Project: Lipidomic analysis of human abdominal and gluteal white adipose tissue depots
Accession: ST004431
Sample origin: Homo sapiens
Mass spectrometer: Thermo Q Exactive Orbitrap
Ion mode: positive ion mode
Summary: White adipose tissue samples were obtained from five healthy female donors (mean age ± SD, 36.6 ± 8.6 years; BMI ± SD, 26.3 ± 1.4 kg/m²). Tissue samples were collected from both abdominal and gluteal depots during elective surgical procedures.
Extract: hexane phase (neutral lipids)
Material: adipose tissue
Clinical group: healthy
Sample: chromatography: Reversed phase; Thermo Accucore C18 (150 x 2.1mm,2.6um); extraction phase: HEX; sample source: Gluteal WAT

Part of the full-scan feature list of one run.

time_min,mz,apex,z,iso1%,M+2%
7.35,931.6431,8.8e4,-,-,-
7.39,359.3525,1.7e5,-,-,-
7.39,376.3788,1.5e5,-,-,-
7.39,645.4675,6.6e4,-,-,-
7.39,560.8730,5.7e4,-,-,-
7.44,414.4311,2.9e5,1,28,-
7.44,616.4594,8.6e4,-,-,-
7.44,263.2373,7.1e4,-,-,-
7.44,663.4547,6.7e4,-,-,-
7.48,448.3913,5.8e5,-,-,-
7.48,915.7066,3.4e5,-,-,-
7.48,375.8444,8.0e4,-,-,-
7.48,561.3192,6.7e4,-,-,-
7.48,429.1227,5.4e4,-,-,-
7.53,427.3789,3.8e5,-,-,-
7.53,431.3525,3.0e5,-,-,-
7.53,444.4058,2.1e5,-,-,-
7.53,472.4371,1.8e5,-,-,-
7.53,556.3649,1.5e5,1,42,-
7.53,496.5098,7.3e4,-,-,-
7.53,429.2607,7.0e4,-,-,-
7.53,888.7649,5.4e4,-,-,-
7.57,470.4207,1.5e5,-,-,-
7.57,696.4756,1.2e5,-,-,-
7.57,482.8555,6.1e4,-,-,-
7.57,647.3847,6.0e4,-,-,-
7.57,363.1722,5.5e4,-,-,-
7.62,506.4213,1.3e6,1,36,7
7.62,915.6687,7.4e5,1,56,-
7.62,649.4025,4.2e5,-,-,-
7.62,307.1907,4.1e5,-,-,-
7.62,425.3633,3.6e5,1,31,-
7.62,340.3579,1.9e5,-,-,-
7.62,520.4367,1.6e5,-,-,-
7.62,492.8849,9.8e4,-,-,-
7.62,492.4429,9.1e4,-,-,-
7.62,966.7976,9.0e4,-,-,-
7.62,505.3525,8.9e4,-,-,-
7.62,259.1908,7.7e4,-,-,-
7.62,404.3008,7.1e4,-,-,-
7.62,469.3934,7.0e4,-,-,-
7.62,474.3799,6.6e4,-,-,-
7.62,514.8776,6.4e4,-,-,-
7.62,580.4169,6.4e4,-,-,-
7.62,780.6709,6.3e4,-,-,-
7.62,332.2800,6.2e4,-,-,-
7.62,750.6254,5.6e4,-,-,-
7.62,483.8801,5.4e4,-,-,-
7.62,326.2328,5.4e4,-,-,-
7.62,342.8690,5.0e4,-,-,-
7.66,274.2743,5.2e4,-,-,-
7.71,446.8891,5.8e4,-,-,-
7.75,463.3687,1.3e5,-,-,-
7.75,680.4812,5.6e4,-,-,-
7.79,499.3192,6.3e5,1,36,-
7.79,463.3198,7.4e4,-,-,-
7.84,352.3576,1.1e5,-,-,-
7.84,754.6546,6.0e4,-,-,-
7.84,687.3868,5.3e4,-,-,-
7.84,561.1105,5.0e4,-,-,-
7.88,540.4270,4.4e5,1,39,-
7.88,433.3656,3.0e5,-,-,-
7.88,456.4417,1.9e5,-,-,-
7.88,558.4019,6.9e4,-,-,-
7.93,490.4022,8.4e4,-,-,-
7.93,666.4526,5.6e4,-,-,-
7.97,334.8759,1.0e5,-,-,-
7.97,328.2568,8.4e4,-,-,-
7.97,623.9551,6.2e4,-,-,-
7.97,638.4731,5.8e4,-,-,-
7.97,255.1958,5.2e4,-,-,-
7.97,341.2691,4.9e4,-,-,-
8.02,355.2844,7.1e5,1,22,-
8.02,694.4600,5.7e5,-,-,-
8.02,530.4421,3.6e5,1,31,-
8.02,558.4736,1.0e5,-,-,-
8.02,594.4464,7.3e4,-,-,-
8.02,417.3465,7.3e4,-,-,-
8.02,402.3581,6.5e4,-,-,-
8.02,572.4888,5.8e4,-,-,-
8.02,368.2201,5.7e4,-,-,-
8.02,636.5569,5.2e4,-,-,-
8.02,659.5141,5.0e4,-,-,-
8.06,878.2830,3.1e5,1,77,-
8.06,355.0702,1.6e5,-,-,-
8.06,546.4890,1.5e5,1,43,-
8.06,419.3519,1.4e5,-,-,-
8.06,911.6589,7.4e4,-,-,-
8.06,516.3881,6.3e4,-,-,-
8.06,298.2460,4.4e4,-,-,-
8.10,686.1829,6.5e5,1,62,42
8.10,445.1208,7.7e4,-,-,-
8.10,396.9074,7.5e4,-,-,-
8.10,516.3943,6.6e4,-,-,-
8.10,550.4190,6.2e4,-,-,-
8.15,467.3173,2.7e5,-,-,-
8.15,445.3356,1.1e5,-,-,-
8.15,660.4866,5.7e4,-,-,-
8.15,391.1077,5.3e4,-,-,-
8.19,497.3612,2.8e5,1,35,-
